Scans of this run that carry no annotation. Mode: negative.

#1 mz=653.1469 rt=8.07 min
175.0296 5 / 295.0652 4 / 306.0758 6 / 348.0863 21 / 396.1212 25 / 397.1174 21 / 572.1398 31 / 573.1486 100 / 574.1481 8 / 653.1417 35

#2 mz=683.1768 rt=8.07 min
306.0734 52 / 326.0910 26 / 344.1024 44 / 376.0779 94 / 378.0944 100 / 396.1100 26 / 410.0654 26 / 433.1125 35 / 572.1600 35 / 573.1385 44

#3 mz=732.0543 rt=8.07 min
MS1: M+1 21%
278.9720 5 / 306.0758 5 / 327.0534 7 / 328.0503 100 / 329.0512 5 / 378.0944 7 / 402.9940 82 / 404.0045 7 / 408.0164 7 / 683.1700 14

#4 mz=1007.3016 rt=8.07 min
402.9912 10 / 605.1680 10 / 748.2422 10 / 749.2381 10 / 790.2500 16 / 790.2856 10 / 808.2649 10 / 924.1002 16 / 942.1318 100 / 943.1154 16

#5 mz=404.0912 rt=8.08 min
78.9592 90 / 96.9706 8 / 111.0196 38 / 112.0227 20 / 155.0486 11 / 158.9271 100 / 272.9569 13 / 273.9654 14 / 306.0219 10 / 385.9850 16

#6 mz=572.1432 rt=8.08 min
158.9253 74 / 176.9365 26 / 193.0339 26 / 295.0677 26 / 328.0555 26 / 378.1164 26 / 396.1074 100 / 408.0110 48 / 426.0242 26 / 505.9899 32

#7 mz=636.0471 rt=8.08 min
78.9579 4 / 176.9347 13 / 254.9926 3 / 293.9995 3 / 312.0068 22 / 323.0256 34 / 384.9780 7 / 402.9914 18 / 634.0570 3 / 636.0400 100

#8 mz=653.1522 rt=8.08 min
175.0240 5 / 306.0637 6 / 314.1001 6 / 328.0530 6 / 346.0629 8 / 348.0812 19 / 396.1102 22 / 397.1148 21 / 572.1401 54 / 573.1522 100

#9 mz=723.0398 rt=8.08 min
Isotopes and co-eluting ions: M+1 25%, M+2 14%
314.1001 22 / 318.8495 22 / 384.9890 33 / 396.1046 33 / 527.9469 33 / 572.1434 100 / 573.1622 33 / 625.0140 33 / 625.0527 81 / 652.0975 33

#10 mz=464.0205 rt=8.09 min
78.9604 33 / 96.9733 100 / 112.0405 20 / 143.0463 69 / 166.9747 39 / 190.0159 20 / 209.0023 20 / 210.0131 20 / 287.9951 26 / 329.0488 26

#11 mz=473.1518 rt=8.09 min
78.9592 60 / 128.0394 60 / 158.9271 60 / 209.0003 60 / 242.1140 100 / 243.0595 80 / 243.1033 80 / 357.1418 60 / 358.1250 60 / 473.1476 80

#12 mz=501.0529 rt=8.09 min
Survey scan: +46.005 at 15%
78.9592 18 / 96.9553 9 / 96.9678 18 / 111.0196 18 / 128.0378 18 / 158.9271 27 / 242.1206 18 / 305.0125 27 / 384.9753 37 / 403.0027 100

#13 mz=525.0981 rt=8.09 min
86.0279 12 / 96.9609 12 / 120.0127 12 / 160.0041 18 / 220.0199 24 / 254.0802 24 / 272.0870 85 / 304.0561 100 / 306.0735 42 / 402.9942 24

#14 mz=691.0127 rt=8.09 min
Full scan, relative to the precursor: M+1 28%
111.0240 2 / 272.0894 4 / 287.0111 4 / 304.0635 3 / 305.0125 3 / 366.9780 3 / 384.9836 9 / 578.9866 4 / 593.0346 24 / 691.0081 100

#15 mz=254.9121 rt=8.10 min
78.9616 100 / 96.9719 4 / 113.0063 2 / 138.9286 20 / 156.9369 59 / 194.9399 2 / 218.8999 84 / 236.1775 2 / 236.9080 30

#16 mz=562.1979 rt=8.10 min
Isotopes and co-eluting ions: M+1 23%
128.0377 10 / 158.9234 7 / 176.9327 15 / 402.1511 10 / 403.1520 10 / 429.1475 10 / 447.1617 42 / 518.1741 12 / 544.1901 27 / 562.2011 100

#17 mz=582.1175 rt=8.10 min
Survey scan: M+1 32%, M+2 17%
176.9308 35 / 225.0588 30 / 243.0615 16 / 254.9857 16 / 259.0382 20 / 272.0846 35 / 277.0532 22 / 304.0707 25 / 306.0709 100 / 323.0305 23

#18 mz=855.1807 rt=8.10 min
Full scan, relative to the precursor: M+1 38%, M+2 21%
362.0016 1 / 378.1025 2 / 384.9889 3 / 599.1855 2 / 606.0635 14 / 691.0004 3 / 775.2211 31 / 776.2308 3 / 837.1654 2 / 855.1824 100

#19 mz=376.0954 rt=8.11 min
78.9591 45 / 96.0085 45 / 113.0332 30 / 114.0213 30 / 115.0032 45 / 127.0538 59 / 128.0361 45 / 131.0491 30 / 132.0273 30 / 145.0615 100

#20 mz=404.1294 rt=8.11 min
78.9579 94 / 111.0210 30 / 112.0226 21 / 128.0377 16 / 158.9252 100 / 160.9314 9 / 272.9568 14 / 273.9629 22 / 306.0143 15 / 385.9820 15

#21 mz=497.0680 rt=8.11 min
112.0375 33 / 114.0543 33 / 128.0345 67 / 143.0445 67 / 143.0546 33 / 147.9990 33 / 192.0297 67 / 254.0845 67 / 272.0869 67 / 304.0658 100

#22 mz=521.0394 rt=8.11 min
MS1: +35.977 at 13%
78.9616 45 / 96.9636 30 / 96.9705 60 / 143.0445 60 / 311.0295 45 / 343.0034 76 / 345.0153 76 / 402.9884 45 / 422.9379 45 / 521.0472 100

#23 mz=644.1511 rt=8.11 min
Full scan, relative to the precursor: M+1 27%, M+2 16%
143.0428 16 / 158.9341 16 / 272.0800 32 / 304.0535 24 / 306.0782 100 / 338.0431 40 / 482.0834 24 / 482.1174 24 / 524.1148 57 / 644.1486 60

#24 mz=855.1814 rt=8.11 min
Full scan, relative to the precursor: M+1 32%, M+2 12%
272.0962 1 / 306.0709 2 / 338.0405 2 / 599.1718 2 / 599.1924 3 / 644.1343 2 / 775.1625 3 / 775.2289 32 / 776.2269 4 / 855.1743 100

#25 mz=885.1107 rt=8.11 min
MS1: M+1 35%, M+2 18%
408.0107 2 / 426.0153 1 / 538.0549 2 / 775.2211 1 / 798.0586 2 / 798.0864 1 / 799.0791 1 / 855.1496 3 / 867.0907 1 / 885.1159 100

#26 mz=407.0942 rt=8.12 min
78.9580 75 / 96.9650 50 / 96.9734 100 / 111.0063 75 / 115.0048 50 / 128.0394 75 / 145.0634 75 / 232.9711 50 / 274.9595 75 / 294.0453 50

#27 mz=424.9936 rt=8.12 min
78.9592 42 / 128.0347 83 / 134.0468 45 / 143.0463 92 / 160.0078 38 / 175.0185 34 / 179.0456 43 / 210.0885 40 / 272.0872 65 / 304.0587 100

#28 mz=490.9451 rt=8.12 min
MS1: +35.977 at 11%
128.0363 10 / 158.9218 10 / 264.8877 15 / 298.9570 10 / 306.0712 10 / 306.9051 10 / 378.9148 49 / 472.9125 10 / 472.9247 10 / 490.9385 100

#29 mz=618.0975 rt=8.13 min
158.9201 26 / 176.9366 26 / 272.9570 18 / 310.0962 18 / 377.9908 44 / 442.1133 18 / 472.0481 44 / 502.9005 18 / 520.9066 26 / 618.0920 100

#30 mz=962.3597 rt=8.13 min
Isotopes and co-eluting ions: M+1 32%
531.4819 4 / 633.0740 4 / 633.1165 4 / 959.3415 4 / 962.3643 100

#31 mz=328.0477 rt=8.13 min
78.9542 33 / 78.9642 100 / 96.9706 33 / 111.0048 100 / 123.0566 33 / 128.0426 67 / 172.0477 67 / 178.0673 33 / 240.8542 33 / 245.8210 67

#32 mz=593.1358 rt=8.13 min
78.9617 40 / 128.0410 80 / 176.9366 60 / 239.0650 40 / 272.0918 80 / 399.0915 60 / 401.1179 60 / 417.0982 60 / 433.1070 80 / 593.1409 100

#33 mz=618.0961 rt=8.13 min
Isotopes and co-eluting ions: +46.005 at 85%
306.0785 33 / 401.1264 36 / 433.0953 58 / 433.1245 22 / 435.1153 100 / 472.0451 27 / 482.1024 27 / 593.1238 20 / 611.1494 98 / 618.0956 35

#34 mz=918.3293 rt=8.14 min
171.0355 1 / 408.0026 1 / 437.1195 1 / 593.1204 1 / 602.0029 1 / 620.0079 7 / 673.0753 1 / 742.1402 1 / 915.4247 1 / 918.3307 100

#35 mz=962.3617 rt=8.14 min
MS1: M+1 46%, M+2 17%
482.9512 6 / 620.0044 3 / 620.0324 3 / 826.2533 3 / 918.2243 3 / 918.2711 6 / 918.3307 17 / 919.3231 6 / 944.3206 6 / 962.3556 100

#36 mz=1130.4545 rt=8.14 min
918.2754 1 / 918.3222 2 / 962.3338 2 / 962.3774 5 / 1032.7670 1 / 1126.8459 2 / 1126.8837 2 / 1126.9120 1 / 1130.4524 100

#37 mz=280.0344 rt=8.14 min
78.9592 63 / 96.9747 100 / 261.9070 3

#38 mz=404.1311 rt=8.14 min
78.9592 84 / 111.0195 49 / 112.0241 27 / 128.0362 49 / 146.0482 19 / 158.9253 100 / 272.9569 14 / 273.9584 16 / 324.0264 17 / 385.9794 28

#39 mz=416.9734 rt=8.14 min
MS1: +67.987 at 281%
78.9592 100 / 96.9719 61 / 111.0181 32 / 111.0269 15 / 112.0182 15 / 128.0362 40 / 146.0482 20 / 158.9253 93 / 176.9384 100 / 272.9522 15

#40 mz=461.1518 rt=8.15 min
78.9579 8 / 128.0346 100 / 141.0634 6 / 185.0572 72 / 203.0686 19 / 252.0951 8 / 296.0872 8 / 314.0976 13 / 332.1043 10 / 443.1270 8

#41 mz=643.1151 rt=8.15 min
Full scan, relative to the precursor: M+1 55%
96.9719 5 / 111.0225 5 / 176.9346 8 / 254.0801 8 / 272.0870 100 / 304.0561 25 / 306.0784 18 / 338.0458 86 / 370.0179 14 / 402.9970 53

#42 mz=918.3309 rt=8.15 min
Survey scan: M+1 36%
271.0982 5 / 290.9548 5 / 338.0381 10 / 407.9911 5 / 408.0109 10 / 437.1311 5 / 505.3169 5 / 620.0076 100 / 620.0321 21 / 915.4243 10

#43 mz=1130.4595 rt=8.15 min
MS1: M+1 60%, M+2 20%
402.9914 1 / 619.9832 1 / 742.2050 1 / 918.2877 4 / 918.3090 9 / 919.2972 1 / 919.3696 1 / 1033.1188 1 / 1126.8549 1 / 1130.4567 100

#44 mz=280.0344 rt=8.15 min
78.9617 88 / 96.9705 100

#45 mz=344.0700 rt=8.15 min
78.9579 100 / 96.0030 12 / 96.0539 12 / 96.9705 76 / 111.0062 12 / 113.0347 12 / 131.0379 12 / 158.9164 12 / 185.8800 12

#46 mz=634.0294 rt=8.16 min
96.9692 40 / 176.9384 60 / 272.0824 60 / 326.0378 60 / 338.0484 80 / 393.9987 60 / 402.9998 100 / 408.0052 80 / 620.0006 80 / 620.0216 100

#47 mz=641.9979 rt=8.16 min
78.9617 34 / 272.0847 23 / 272.1010 34 / 272.9546 34 / 304.0610 34 / 338.0458 46 / 408.0024 23 / 429.9922 57 / 433.1009 34 / 641.9930 100

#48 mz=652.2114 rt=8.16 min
128.0362 34 / 249.0523 23 / 272.0894 100 / 275.0922 23 / 304.0512 23 / 306.0710 23 / 338.0381 57 / 572.1199 34 / 634.1985 45 / 634.2126 34

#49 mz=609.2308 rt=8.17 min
128.0378 40 / 203.0526 40 / 215.0667 40 / 253.0509 80 / 271.0450 40 / 272.0777 40 / 304.0610 100 / 306.0661 60 / 385.9822 80 / 386.9960 60

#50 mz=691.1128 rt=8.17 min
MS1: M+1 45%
254.0779 18 / 304.0585 14 / 338.0458 18 / 362.0097 14 / 402.9885 79 / 482.9602 23 / 593.1235 100 / 611.1282 18 / 611.1525 18 / 686.0195 57

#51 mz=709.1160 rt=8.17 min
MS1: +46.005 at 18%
96.9622 5 / 272.0893 7 / 272.0986 5 / 306.0833 12 / 306.0931 5 / 338.0381 5 / 338.0536 5 / 402.9913 12 / 611.1456 100 / 612.1464 10

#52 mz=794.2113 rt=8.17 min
272.0847 3 / 304.0610 3 / 306.0685 6 / 338.0510 5 / 482.1021 3 / 593.1201 3 / 611.1282 100 / 612.1325 5 / 612.1569 6

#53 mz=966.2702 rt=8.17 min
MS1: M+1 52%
96.9636 1 / 611.1317 6 / 665.2202 2 / 707.2325 2 / 749.2307 2 / 749.2499 2 / 767.2297 3 / 948.2448 1 / 963.1878 1 / 966.2647 100

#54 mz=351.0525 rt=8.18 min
78.9617 75 / 85.0221 25 / 86.0226 25 / 96.9678 25 / 128.0314 100 / 129.0143 25 / 129.0398 50 / 134.0321 50 / 135.0263 25 / 135.0394 25

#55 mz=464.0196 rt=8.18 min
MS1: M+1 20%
78.9554 60 / 78.9654 20 / 96.9692 100 / 100.0371 20 / 115.0032 20 / 128.0346 20 / 143.0462 40 / 145.0633 40 / 245.0306 40 / 343.0035 40

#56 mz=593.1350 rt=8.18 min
128.0378 19 / 249.0523 37 / 254.0734 19 / 272.0893 100 / 286.0502 12 / 304.0610 46 / 306.0808 68 / 338.0432 46 / 554.1212 27 / 593.1406 21

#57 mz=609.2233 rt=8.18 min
168.0349 21 / 253.0442 42 / 254.0734 21 / 271.0589 42 / 272.0893 100 / 304.0561 61 / 306.0735 53 / 338.0432 32 / 404.9909 32 / 426.0154 32

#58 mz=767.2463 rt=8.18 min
161.0509 15 / 179.0549 38 / 253.0397 15 / 323.0912 30 / 545.1708 23 / 609.0666 15 / 665.1948 15 / 707.2175 100 / 749.2268 38 / 749.2614 15

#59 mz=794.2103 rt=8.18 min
272.0916 2 / 304.0512 2 / 306.0710 9 / 338.0381 2 / 482.0898 2 / 593.1303 3 / 611.1386 100 / 612.1429 7

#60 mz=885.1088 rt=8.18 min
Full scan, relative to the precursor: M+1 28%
272.0754 4 / 306.0685 8 / 338.0303 4 / 338.0536 4 / 407.9882 4 / 408.0279 4 / 426.0125 4 / 426.0299 4 / 611.1317 60 / 885.1037 100

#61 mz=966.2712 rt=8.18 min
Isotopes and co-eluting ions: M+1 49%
611.1213 1 / 611.1421 4 / 707.2101 3 / 749.2230 2 / 767.2181 2 / 885.1037 2 / 885.1413 2 / 948.2621 2 / 963.1922 2 / 966.2690 100

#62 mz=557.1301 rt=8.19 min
128.0347 50 / 143.0497 75 / 250.0646 50 / 254.0802 50 / 272.0871 50 / 304.0538 100 / 305.0567 100 / 306.0564 50 / 306.0711 75 / 402.1345 75

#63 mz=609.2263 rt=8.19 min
168.0459 50 / 253.0465 50 / 271.0613 100 / 272.0918 75 / 304.0611 100 / 305.0469 50 / 306.0760 75 / 338.0408 50 / 386.9879 50 / 426.0272 75

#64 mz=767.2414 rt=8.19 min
179.0568 31 / 263.0727 15 / 323.0989 31 / 341.1091 23 / 545.1808 15 / 633.1270 31 / 665.1841 15 / 665.2059 15 / 707.2402 100 / 749.2310 31

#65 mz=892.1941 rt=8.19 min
179.0549 5 / 306.0662 5 / 323.0888 5 / 467.1245 5 / 611.1424 100 / 612.1536 5 / 633.1164 11 / 707.2216 11 / 794.1976 22 / 794.2214 27

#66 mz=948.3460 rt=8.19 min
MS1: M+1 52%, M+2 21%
482.9604 2 / 583.0376 4 / 611.1146 2 / 748.1121 6 / 748.1313 4 / 766.1251 6 / 826.2451 4 / 826.2775 4 / 930.3092 6 / 948.3404 100

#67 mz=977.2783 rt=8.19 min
583.0613 5 / 611.1354 100 / 611.2014 5 / 612.1015 5 / 612.1432 11 / 714.2491 5 / 794.2095 34 / 948.3188 21 / 948.3447 21 / 948.3664 11

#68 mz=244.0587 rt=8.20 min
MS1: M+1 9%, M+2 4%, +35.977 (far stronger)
59.0150 7 / 60.9970 43 / 78.9605 100 / 80.9658 7 / 95.9645 58 / 96.9720 45 / 122.9865 8 / 123.9905 7 / 152.0210 8 / 167.0456 7

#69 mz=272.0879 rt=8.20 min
78.9605 100 / 95.9645 21 / 96.9720 50 / 111.0610 4 / 122.9787 4 / 122.9911 4 / 123.9983 9 / 128.0299 4 / 143.0463 4 / 167.0402 9

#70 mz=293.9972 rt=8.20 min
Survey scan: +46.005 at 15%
67.0141 7 / 78.9592 37 / 85.0338 15 / 96.9664 22 / 110.9811 7 / 111.0092 100 / 128.0315 7 / 136.9846 7 / 155.0032 15 / 198.0126 15

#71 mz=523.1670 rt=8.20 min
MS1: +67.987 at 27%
78.9617 40 / 96.9678 40 / 111.0137 40 / 128.0362 100 / 146.0449 80 / 257.0836 40 / 272.0871 40 / 280.0270 60 / 304.0660 80 / 306.0711 60

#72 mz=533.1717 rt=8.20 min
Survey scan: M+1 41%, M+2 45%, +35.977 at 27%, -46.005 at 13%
78.9505 20 / 128.0426 60 / 146.0483 40 / 239.0650 80 / 257.0746 60 / 368.1014 60 / 386.1204 100 / 404.1178 40 / 515.1467 40 / 515.1691 60

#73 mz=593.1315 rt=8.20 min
96.9720 21 / 143.0463 21 / 160.0095 21 / 254.0690 32 / 272.0894 61 / 288.0667 32 / 304.0562 63 / 306.0760 100 / 338.0485 54 / 593.1306 43

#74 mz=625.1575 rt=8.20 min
128.0347 2 / 143.0480 3 / 254.0758 5 / 272.0871 21 / 288.0691 3 / 304.0562 13 / 306.0736 100 / 338.0434 14 / 611.1424 25

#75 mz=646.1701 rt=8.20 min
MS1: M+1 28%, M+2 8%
78.9580 8 / 96.9692 89 / 122.9818 4 / 280.0082 8 / 280.0317 100 / 306.0736 8 / 326.0456 13 / 328.0505 8 / 633.1058 8 / 633.1270 13

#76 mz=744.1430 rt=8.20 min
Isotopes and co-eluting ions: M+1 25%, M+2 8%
96.9678 34 / 176.9366 79 / 194.9420 100 / 280.0317 50 / 360.0049 4 / 377.9771 4 / 378.0072 22 / 378.0345 4 / 561.0693 11 / 622.0423 11

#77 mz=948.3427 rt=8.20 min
176.9347 4 / 194.9440 11 / 194.9499 7 / 280.0294 4 / 280.0435 7 / 565.0404 4 / 583.0681 4 / 766.0940 4 / 766.1173 4 / 948.3491 100

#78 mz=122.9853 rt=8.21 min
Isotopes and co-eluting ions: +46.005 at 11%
78.9592 100

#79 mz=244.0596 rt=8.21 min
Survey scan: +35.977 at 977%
59.0138 18 / 60.9937 31 / 78.9579 100 / 80.9658 4 / 95.9603 49 / 96.9705 23 / 122.9833 12 / 123.9920 11 / 152.0105 4 / 167.0310 3

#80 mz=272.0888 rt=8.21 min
58.0303 9 / 78.9567 100 / 88.0400 5 / 95.9617 18 / 96.9705 33 / 122.9880 14 / 123.9904 9 / 143.0412 5 / 167.0401 9

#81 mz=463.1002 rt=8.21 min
78.9592 45 / 96.9719 100 / 145.0599 5 / 176.9328 3 / 177.0300 3 / 262.8857 3 / 280.0363 11 / 288.0738 3 / 342.9956 3 / 463.1059 5

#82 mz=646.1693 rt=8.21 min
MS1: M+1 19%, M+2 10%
78.9592 5 / 96.9705 100 / 176.9328 2 / 190.9545 2 / 262.0139 2 / 280.0386 58 / 281.0247 2 / 306.0710 2 / 350.1026 2 / 533.1706 5

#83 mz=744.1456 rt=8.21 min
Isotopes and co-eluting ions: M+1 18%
78.9604 9 / 96.9664 16 / 176.9309 22 / 194.9439 100 / 279.1716 6 / 280.0363 64 / 359.9914 6 / 378.0070 16 / 397.9467 3 / 646.1581 12

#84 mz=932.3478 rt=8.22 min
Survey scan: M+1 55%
96.9705 2 / 176.9309 2 / 194.9498 3 / 280.0363 2 / 378.0152 2 / 826.2366 2 / 826.2568 2 / 914.3447 3 / 929.4218 2 / 932.3414 100

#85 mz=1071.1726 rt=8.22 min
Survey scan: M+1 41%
407.9882 18 / 425.0734 18 / 443.1358 18 / 732.0951 18 / 790.2423 18 / 798.0628 18 / 932.3070 72 / 932.3671 100 / 933.3370 36 / 942.1320 36

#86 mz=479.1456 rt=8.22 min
86.0252 10 / 128.0362 100 / 134.0272 20 / 171.0758 15 / 197.0567 10 / 221.0611 36 / 227.0532 10 / 263.0749 15 / 332.0940 20 / 350.0974 35

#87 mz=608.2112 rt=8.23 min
59.0149 12 / 96.9664 15 / 168.0440 93 / 242.0790 100 / 284.0432 12 / 304.0610 15 / 325.0313 12 / 364.0069 12 / 386.9987 19 / 425.0734 19

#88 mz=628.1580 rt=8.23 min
78.9579 23 / 168.0404 33 / 202.9505 100 / 242.0746 23 / 248.0112 12 / 262.0230 29 / 304.0683 12 / 386.0098 18 / 445.0872 48 / 608.0891 18

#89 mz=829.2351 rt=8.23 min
78.9604 4 / 96.9705 10 / 202.9545 4 / 262.0230 4 / 280.0339 100 / 445.0872 6 / 463.0999 10 / 463.1271 6 / 628.1619 8 / 646.1688 31

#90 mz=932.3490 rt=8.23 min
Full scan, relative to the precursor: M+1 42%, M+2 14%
96.9719 4 / 280.0363 21 / 386.0180 1 / 517.5923 1 / 586.1970 1 / 646.1617 2 / 826.2690 4 / 914.3022 2 / 914.3616 2 / 932.3456 100

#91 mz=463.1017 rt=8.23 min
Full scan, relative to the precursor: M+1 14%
78.9591 14 / 96.9705 100 / 128.0393 3 / 280.0314 6

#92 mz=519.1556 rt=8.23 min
78.9579 16 / 96.9719 100 / 128.0377 32 / 239.0713 16 / 257.0789 16 / 274.1047 16 / 275.0850 16 / 372.1045 32 / 501.1463 32 / 519.1500 48

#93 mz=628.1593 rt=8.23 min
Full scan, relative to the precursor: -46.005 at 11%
78.9479 5 / 78.9591 28 / 122.9910 9 / 168.0421 23 / 202.9524 100 / 248.0066 9 / 262.0274 51 / 386.0178 18 / 445.0929 81 / 628.1650 9

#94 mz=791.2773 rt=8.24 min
168.0476 48 / 202.9524 23 / 242.0767 100 / 262.0274 15 / 306.0487 23 / 351.0970 23 / 365.1362 15 / 445.0811 23 / 608.2273 23 / 628.1580 58

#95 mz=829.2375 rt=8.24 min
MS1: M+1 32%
78.9591 3 / 96.9705 10 / 280.0361 100 / 281.0505 3 / 445.0751 3 / 463.0966 9 / 611.1278 7 / 628.1615 9 / 646.1613 26 / 829.2479 7

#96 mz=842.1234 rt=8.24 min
96.9705 21 / 176.9326 14 / 194.9458 100 / 280.0385 75 / 378.0205 27 / 561.0787 27 / 611.1348 14 / 646.1542 34 / 659.0513 14 / 744.1427 44

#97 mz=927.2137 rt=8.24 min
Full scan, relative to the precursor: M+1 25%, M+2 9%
176.9364 16 / 194.9458 100 / 280.0361 48 / 378.0096 35 / 561.0688 16 / 646.1756 29 / 726.1265 20 / 744.1350 52 / 829.2358 38 / 927.2036 24

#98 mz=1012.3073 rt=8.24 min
194.9477 12 / 280.0408 57 / 378.0041 12 / 628.1545 12 / 646.1470 50 / 646.1827 41 / 811.2195 19 / 829.2318 100 / 927.5588 12 / 1012.3128 69

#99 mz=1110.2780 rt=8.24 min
96.9677 9 / 194.9418 13 / 280.0385 13 / 646.1613 9 / 744.1312 18 / 829.2439 29 / 909.2103 18 / 927.2036 68 / 1012.2949 63 / 1110.2744 100

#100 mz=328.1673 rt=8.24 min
78.9591 30 / 111.0047 8 / 111.0135 4 / 118.9498 8 / 145.0987 100 / 266.0458 4

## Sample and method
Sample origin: Homo sapiens
Instrument: ABI Sciex 6600 TripleTOF
Run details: genotype: wild type; strain: PLC/PRF/5 (PLC) hepatocellular carcinoma cell line; material: Cultured cells; chromatography: HILIC; ACQUITY UPLC BEH Amide (100 x 2.1mm,1.7um)
Study: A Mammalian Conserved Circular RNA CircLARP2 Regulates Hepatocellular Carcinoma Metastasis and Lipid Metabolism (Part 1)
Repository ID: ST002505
